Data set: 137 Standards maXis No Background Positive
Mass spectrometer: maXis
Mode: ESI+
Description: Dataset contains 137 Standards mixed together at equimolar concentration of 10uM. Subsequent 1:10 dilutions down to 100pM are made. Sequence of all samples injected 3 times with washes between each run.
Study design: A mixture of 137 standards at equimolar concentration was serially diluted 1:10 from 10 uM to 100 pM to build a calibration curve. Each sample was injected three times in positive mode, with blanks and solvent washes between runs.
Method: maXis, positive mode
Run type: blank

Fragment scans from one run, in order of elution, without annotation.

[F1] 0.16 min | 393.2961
{114.966 / 13 | 115.963 / 12 | 120.990 / 13 | 132.980 / 12 | 149.023 / 100 | 149.130 / 12 | 150.027 / 15 | 169.106 / 18 | 194.945 / 19 | 196.938 / 14 | 253.887 / 17 | 296.978 / 14 | 301.134 / 13 | 307.135 / 17 | 313.020 / 14 | 325.150 / 12 | 329.184 / 12 | 391.257 / 12}

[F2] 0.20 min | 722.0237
{101.104 / 9 | 301.069 / 9 | 329.007 / 10 | 336.992 / 10 | 388.987 / 11 | 452.864 / 9 | 462.817 / 10 | 463.772 / 10 | 510.953 / 8 | 537.100 / 15 | 568.781 / 9 | 595.776 / 11 | 622.025 / 10 | 629.129 / 9 | 644.007 / 100 | 645.006 / 18 | 645.095 / 8 | 679.202 / 13}

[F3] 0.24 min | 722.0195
{294.885 / 9 | 353.965 / 10 | 365.852 / 9 | 386.877 / 9 | 422.284 / 9 | 442.822 / 10 | 467.775 / 8 | 477.121 / 9 | 491.267 / 12 | 549.024 / 9 | 566.881 / 10 | 578.675 / 9 | 585.178 / 10 | 600.746 / 8 | 644.007 / 100 | 645.008 / 30 | 645.363 / 8 | 695.998 / 8}

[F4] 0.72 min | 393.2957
{116.980 / 18 | 149.023 / 100 | 149.072 / 11 | 150.022 / 13 | 164.916 / 12 | 176.933 / 12 | 185.011 / 15 | 188.996 / 12 | 194.938 / 22 | 198.890 / 13 | 202.059 / 15 | 248.011 / 12 | 295.199 / 14 | 311.969 / 15 | 313.217 / 12 | 327.159 / 18 | 347.185 / 14 | 393.293 / 18}

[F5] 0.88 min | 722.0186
{101.004 / 17 | 164.921 / 10 | 230.934 / 8 | 234.077 / 8 | 340.002 / 14 | 446.780 / 9 | 454.834 / 8 | 531.132 / 8 | 540.824 / 8 | 541.023 / 11 | 569.711 / 9 | 584.750 / 9 | 602.765 / 9 | 604.997 / 8 | 620.701 / 10 | 624.064 / 8 | 644.009 / 100 | 645.011 / 36}

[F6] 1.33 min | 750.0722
{129.053 / 100 | 130.056 / 8 | 158.156 / 9 | 161.946 / 14 | 234.896 / 9 | 388.976 / 8 | 429.896 / 13 | 456.901 / 9 | 478.969 / 8 | 501.036 / 9 | 536.751 / 9 | 575.710 / 11 | 585.044 / 9 | 596.719 / 8 | 632.625 / 12 | 640.978 / 10 | 644.005 / 18 | 688.050 / 9}

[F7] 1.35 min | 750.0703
{80.018 / 8 | 129.052 / 100 | 130.056 / 17 | 240.931 / 9 | 316.066 / 7 | 317.903 / 7 | 320.991 / 8 | 336.857 / 7 | 349.871 / 7 | 361.841 / 7 | 379.859 / 8 | 388.028 / 8 | 434.939 / 7 | 443.158 / 7 | 485.968 / 7 | 501.850 / 7 | 674.801 / 10 | 679.053 / 7}

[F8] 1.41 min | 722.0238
{101.018 / 14 | 128.954 / 10 | 156.945 / 12 | 249.874 / 9 | 323.918 / 9 | 333.901 / 11 | 362.806 / 10 | 390.420 / 11 | 416.803 / 9 | 446.949 / 9 | 478.947 / 10 | 490.809 / 9 | 540.127 / 10 | 587.075 / 9 | 609.696 / 9 | 644.010 / 100 | 645.017 / 20 | 705.993 / 12}

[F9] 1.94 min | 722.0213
{101.003 / 13 | 132.044 / 9 | 286.887 / 10 | 310.024 / 10 | 347.039 / 10 | 358.795 / 13 | 387.949 / 10 | 450.790 / 10 | 454.783 / 9 | 467.874 / 9 | 553.758 / 10 | 585.077 / 10 | 608.773 / 10 | 609.181 / 9 | 644.009 / 100 | 644.127 / 12 | 645.011 / 16 | 646.043 / 14}

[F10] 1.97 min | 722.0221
{101.003 / 13 | 136.978 / 9 | 159.002 / 9 | 200.880 / 9 | 291.848 / 9 | 340.380 / 9 | 349.997 / 15 | 405.833 / 10 | 430.898 / 9 | 484.672 / 8 | 540.459 / 10 | 583.041 / 10 | 602.030 / 9 | 639.936 / 9 | 644.008 / 100 | 645.012 / 32 | 695.961 / 13 | 705.977 / 8}

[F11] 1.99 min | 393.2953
{47.973 / 11 | 98.955 / 13 | 134.961 / 12 | 149.023 / 100 | 150.026 / 11 | 150.949 / 11 | 173.077 / 13 | 176.053 / 11 | 176.938 / 16 | 230.907 / 11 | 287.244 / 13 | 313.164 / 12 | 328.889 / 13 | 329.175 / 15 | 332.212 / 11 | 336.215 / 12 | 345.826 / 15 | 391.100 / 11}

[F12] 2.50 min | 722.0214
{103.002 / 11 | 154.984 / 12 | 200.976 / 10 | 351.058 / 10 | 373.893 / 12 | 378.999 / 11 | 386.947 / 11 | 444.179 / 14 | 445.945 / 14 | 456.779 / 21 | 512.937 / 10 | 544.998 / 11 | 551.855 / 12 | 588.887 / 11 | 614.457 / 12 | 644.012 / 100 | 645.016 / 29 | 704.884 / 11}

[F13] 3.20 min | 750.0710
{85.025 / 8 | 129.052 / 100 | 130.053 / 8 | 130.085 / 8 | 130.160 / 8 | 131.053 / 11 | 338.358 / 11 | 339.020 / 10 | 339.973 / 8 | 354.999 / 14 | 377.009 / 11 | 479.090 / 8 | 527.172 / 8 | 535.195 / 7 | 541.181 / 8 | 557.173 / 8 | 623.066 / 8 | 644.061 / 9}

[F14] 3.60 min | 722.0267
{101.070 / 13 | 132.990 / 10 | 183.834 / 12 | 223.907 / 11 | 244.940 / 10 | 284.884 / 11 | 306.099 / 11 | 359.014 / 10 | 362.840 / 9 | 422.746 / 10 | 460.819 / 11 | 543.779 / 11 | 558.827 / 11 | 563.796 / 12 | 602.024 / 11 | 644.010 / 100 | 645.015 / 26 | 705.973 / 10}

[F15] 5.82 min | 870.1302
{123.032 / 7 | 221.004 / 7 | 236.107 / 10 | 249.110 / 100 | 250.113 / 15 | 251.194 / 12 | 284.928 / 7 | 319.227 / 6 | 348.808 / 7 | 368.977 / 8 | 372.062 / 7 | 414.748 / 8 | 470.906 / 7 | 535.793 / 6 | 582.777 / 7 | 596.316 / 8 | 635.739 / 10 | 644.003 / 9}

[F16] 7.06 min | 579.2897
{254.822 / 13 | 254.845 / 14 | 293.252 / 14 | 301.141 / 100 | 302.143 / 18 | 302.187 / 14 | 311.187 / 12 | 319.077 / 12 | 322.871 / 12 | 328.921 / 13 | 332.801 / 15 | 341.371 / 13 | 350.823 / 13 | 362.904 / 12 | 366.781 / 12 | 371.172 / 12 | 399.109 / 13 | 479.277 / 13}

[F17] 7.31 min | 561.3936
{75.961 / 10 | 135.005 / 10 | 165.931 / 10 | 177.110 / 9 | 215.092 / 11 | 276.835 / 9 | 280.872 / 10 | 289.919 / 13 | 291.078 / 10 | 300.878 / 10 | 305.869 / 9 | 309.020 / 8 | 318.776 / 11 | 384.020 / 11 | 400.839 / 9 | 432.497 / 10 | 439.103 / 8 | 561.397 / 100}

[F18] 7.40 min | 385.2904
{112.121 / 10 | 129.058 / 16 | 140.147 / 9 | 144.962 / 10 | 146.881 / 12 | 154.982 / 8 | 180.985 / 10 | 188.944 / 12 | 200.959 / 9 | 230.898 / 8 | 230.959 / 8 | 287.093 / 9 | 309.209 / 11 | 341.125 / 9 | 343.166 / 8 | 360.203 / 8 | 383.312 / 11 | 385.291 / 100}

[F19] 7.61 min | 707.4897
{80.945 / 8 | 156.945 / 7 | 170.957 / 8 | 198.997 / 8 | 228.983 / 9 | 241.916 / 8 | 281.869 / 7 | 284.864 / 7 | 287.211 / 7 | 343.219 / 11 | 377.059 / 8 | 423.732 / 8 | 437.185 / 8 | 438.974 / 8 | 481.718 / 8 | 536.700 / 8 | 704.568 / 8 | 707.489 / 100}

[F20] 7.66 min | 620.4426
{125.992 / 8 | 204.974 / 9 | 247.930 / 8 | 267.941 / 9 | 289.941 / 9 | 291.941 / 8 | 329.957 / 9 | 331.952 / 19 | 393.969 / 26 | 413.975 / 13 | 415.970 / 21 | 455.986 / 27 | 475.993 / 22 | 477.988 / 43 | 540.005 / 100 | 541.011 / 8 | 558.013 / 31 | 620.441 / 16}

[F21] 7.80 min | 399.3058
{115.961 / 11 | 123.114 / 7 | 133.969 / 4 | 152.178 / 4 | 157.013 / 4 | 158.969 / 5 | 164.965 / 4 | 166.008 / 4 | 170.064 / 5 | 197.977 / 4 | 231.064 / 4 | 251.930 / 4 | 271.972 / 4 | 333.934 / 4 | 356.979 / 4 | 375.217 / 4 | 375.964 / 7 | 399.307 / 100}

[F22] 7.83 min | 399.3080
{95.099 / 9 | 115.960 / 11 | 128.106 / 9 | 133.968 / 11 | 146.001 / 8 | 159.976 / 8 | 211.085 / 8 | 227.929 / 7 | 237.175 / 8 | 247.937 / 11 | 283.268 / 9 | 292.933 / 8 | 323.296 / 8 | 335.214 / 8 | 361.150 / 10 | 378.180 / 13 | 379.309 / 8 | 399.307 / 100}

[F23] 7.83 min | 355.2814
{105.068 / 7 | 113.080 / 8 | 151.076 / 10 | 158.198 / 11 | 190.135 / 7 | 216.918 / 9 | 220.130 / 14 | 230.137 / 11 | 240.265 / 9 | 253.156 / 8 | 253.185 / 11 | 256.829 / 8 | 259.214 / 8 | 293.280 / 8 | 297.016 / 8 | 297.075 / 8 | 303.188 / 8 | 355.280 / 100}

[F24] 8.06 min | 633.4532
{158.964 / 8 | 163.005 / 7 | 210.020 / 7 | 226.953 / 12 | 234.899 / 7 | 239.116 / 9 | 276.878 / 7 | 311.166 / 7 | 315.183 / 7 | 325.265 / 7 | 374.785 / 7 | 381.244 / 8 | 393.091 / 7 | 417.262 / 13 | 544.701 / 7 | 609.333 / 7 | 622.015 / 7 | 633.452 / 100}

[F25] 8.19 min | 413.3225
{118.945 / 3 | 119.097 / 3 | 131.084 / 3 | 133.102 / 3 | 145.106 / 3 | 150.135 / 3 | 184.979 / 3 | 191.106 / 4 | 203.177 / 3 | 213.152 / 3 | 215.057 / 3 | 229.230 / 3 | 249.089 / 4 | 283.882 / 3 | 287.170 / 3 | 331.222 / 3 | 355.156 / 3 | 413.322 / 100}

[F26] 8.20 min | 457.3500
{109.063 / 7 | 126.011 / 8 | 133.100 / 7 | 134.998 / 8 | 139.935 / 8 | 145.104 / 10 | 153.956 / 8 | 184.892 / 15 | 190.999 / 8 | 200.002 / 11 | 203.030 / 7 | 235.049 / 7 | 246.910 / 8 | 251.082 / 7 | 253.052 / 9 | 337.178 / 9 | 421.215 / 7 | 457.348 / 100}

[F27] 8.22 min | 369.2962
{84.957 / 12 | 107.963 / 9 | 124.084 / 10 | 129.058 / 10 | 140.995 / 9 | 147.011 / 9 | 161.978 / 8 | 162.908 / 9 | 164.873 / 9 | 174.986 / 9 | 175.995 / 8 | 176.985 / 8 | 234.869 / 13 | 327.233 / 9 | 342.018 / 9 | 367.242 / 10 | 367.421 / 11 | 369.298 / 100}

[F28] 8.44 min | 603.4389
{138.902 / 5 | 156.988 / 5 | 184.889 / 6 | 259.134 / 5 | 268.834 / 4 | 298.911 / 6 | 309.024 / 4 | 313.161 / 4 | 329.246 / 6 | 343.214 / 5 | 354.763 / 6 | 356.803 / 5 | 373.225 / 5 | 378.830 / 5 | 407.164 / 5 | 417.295 / 6 | 556.733 / 5 | 603.443 / 100}

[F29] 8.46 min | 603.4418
{156.988 / 6 | 158.964 / 6 | 163.109 / 6 | 170.976 / 8 | 202.928 / 6 | 233.931 / 7 | 251.820 / 7 | 272.096 / 6 | 345.797 / 6 | 349.975 / 7 | 378.199 / 6 | 385.171 / 6 | 434.343 / 6 | 480.763 / 6 | 552.753 / 7 | 581.262 / 7 | 601.421 / 7 | 603.442 / 100}

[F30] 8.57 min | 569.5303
{77.006 / 11 | 97.099 / 11 | 101.044 / 12 | 115.062 / 12 | 121.099 / 10 | 127.098 / 13 | 131.094 / 12 | 139.078 / 11 | 154.104 / 11 | 184.889 / 13 | 313.291 / 21 | 314.295 / 11 | 317.252 / 17 | 331.298 / 28 | 333.269 / 12 | 336.332 / 11 | 551.506 / 19 | 569.531 / 100}

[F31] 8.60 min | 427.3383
{44.991 / 5 | 119.988 / 6 | 123.118 / 5 | 131.087 / 6 | 149.070 / 5 | 158.974 / 5 | 184.888 / 17 | 202.023 / 5 | 215.049 / 5 | 258.837 / 5 | 270.110 / 6 | 271.123 / 5 | 285.845 / 5 | 310.308 / 5 | 329.167 / 5 | 343.218 / 5 | 346.178 / 5 | 427.338 / 100}

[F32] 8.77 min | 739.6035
{79.064 / 9 | 98.917 / 10 | 163.005 / 8 | 218.138 / 8 | 237.126 / 8 | 264.923 / 10 | 284.817 / 10 | 315.222 / 8 | 381.296 / 100 | 382.300 / 25 | 382.363 / 9 | 385.237 / 9 | 431.220 / 8 | 432.224 / 8 | 497.726 / 8 | 524.610 / 9 | 597.088 / 8 | 736.401 / 8}

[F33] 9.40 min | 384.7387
{124.088 / 81 | 137.060 / 83 | 144.097 / 93 | 158.972 / 61 | 175.115 / 91 | 176.977 / 67 | 184.884 / 54 | 185.894 / 67 | 186.982 / 100 | 188.912 / 65 | 200.103 / 59 | 215.898 / 93 | 217.012 / 64 | 261.887 / 56 | 309.198 / 74 | 339.222 / 80 | 365.119 / 62 | 382.339 / 87}

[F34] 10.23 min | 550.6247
{139.071 / 9 | 163.000 / 10 | 163.909 / 9 | 164.927 / 11 | 186.993 / 12 | 190.900 / 9 | 201.111 / 9 | 239.113 / 9 | 241.035 / 11 | 242.108 / 10 | 242.730 / 9 | 284.136 / 10 | 284.816 / 18 | 293.140 / 10 | 325.943 / 11 | 353.196 / 12 | 503.392 / 10 | 550.623 / 100}

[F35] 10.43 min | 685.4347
{148.932 / 7 | 190.901 / 8 | 199.971 / 7 | 227.200 / 8 | 239.180 / 8 | 254.816 / 8 | 293.052 / 9 | 312.152 / 7 | 330.788 / 7 | 341.213 / 8 | 401.421 / 9 | 425.949 / 7 | 434.355 / 7 | 491.449 / 8 | 497.288 / 7 | 519.034 / 7 | 683.477 / 7 | 685.435 / 100}

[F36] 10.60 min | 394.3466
{116.991 / 8 | 131.000 / 9 | 134.099 / 30 | 149.026 / 9 | 167.040 / 11 | 168.033 / 8 | 184.071 / 8 | 201.027 / 8 | 210.219 / 7 | 226.953 / 14 | 256.275 / 8 | 285.297 / 8 | 323.259 / 7 | 325.197 / 7 | 349.201 / 10 | 359.252 / 7 | 392.399 / 10 | 394.345 / 100}

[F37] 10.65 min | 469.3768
{81.952 / 12 | 90.981 / 11 | 104.976 / 12 | 118.982 / 11 | 121.106 / 11 | 123.085 / 14 | 132.988 / 12 | 148.978 / 13 | 183.161 / 10 | 184.976 / 12 | 189.016 / 10 | 236.036 / 12 | 285.808 / 11 | 287.173 / 39 | 379.332 / 14 | 426.815 / 13 | 466.444 / 10 | 469.377 / 100}

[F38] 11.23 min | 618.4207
{125.989 / 41 | 152.981 / 44 | 192.125 / 45 | 203.146 / 40 | 206.964 / 40 | 274.936 / 39 | 288.993 / 47 | 311.293 / 51 | 327.237 / 39 | 331.961 / 39 | 348.174 / 41 | 353.234 / 41 | 393.968 / 61 | 415.964 / 49 | 478.000 / 45 | 496.012 / 40 | 540.013 / 100 | 558.019 / 49}

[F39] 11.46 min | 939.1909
{115.112 / 30 | 117.091 / 49 | 173.153 / 100 | 177.131 / 24 | 185.135 / 47 | 186.130 / 22 | 214.157 / 45 | 231.192 / 39 | 233.180 / 29 | 243.175 / 44 | 255.161 / 22 | 262.229 / 20 | 291.210 / 22 | 305.891 / 20 | 429.289 / 19 | 487.319 / 19 | 495.844 / 25 | 603.407 / 23}

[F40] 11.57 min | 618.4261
{75.930 / 62 | 92.059 / 80 | 201.092 / 63 | 216.928 / 54 | 266.964 / 75 | 306.935 / 51 | 331.252 / 58 | 353.190 / 55 | 393.979 / 66 | 403.057 / 58 | 407.174 / 53 | 415.978 / 60 | 453.218 / 53 | 477.998 / 64 | 494.156 / 72 | 539.945 / 54 | 540.003 / 100 | 573.440 / 56}

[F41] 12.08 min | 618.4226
{129.073 / 44 | 132.987 / 54 | 133.088 / 46 | 149.133 / 38 | 169.821 / 46 | 188.966 / 35 | 209.125 / 40 | 214.032 / 52 | 248.917 / 38 | 349.959 / 51 | 387.280 / 37 | 402.177 / 37 | 453.186 / 38 | 476.006 / 54 | 540.005 / 88 | 558.027 / 100 | 586.387 / 41 | 618.415 / 54}

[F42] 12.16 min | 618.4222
{133.086 / 48 | 217.080 / 52 | 242.928 / 46 | 247.203 / 100 | 247.229 / 39 | 255.233 / 43 | 256.244 / 45 | 284.269 / 43 | 289.950 / 41 | 291.236 / 87 | 381.236 / 50 | 393.962 / 55 | 415.968 / 40 | 459.830 / 50 | 477.982 / 49 | 494.008 / 54 | 540.008 / 41 | 558.004 / 54}

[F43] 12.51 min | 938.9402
{115.113 / 16 | 117.092 / 23 | 173.153 / 100 | 175.133 / 33 | 186.123 / 26 | 214.154 / 45 | 215.146 / 16 | 220.825 / 18 | 231.200 / 43 | 233.177 / 33 | 243.180 / 49 | 244.165 / 16 | 285.863 / 19 | 291.216 / 29 | 301.734 / 16 | 330.240 / 18 | 429.274 / 22 | 730.514 / 24}
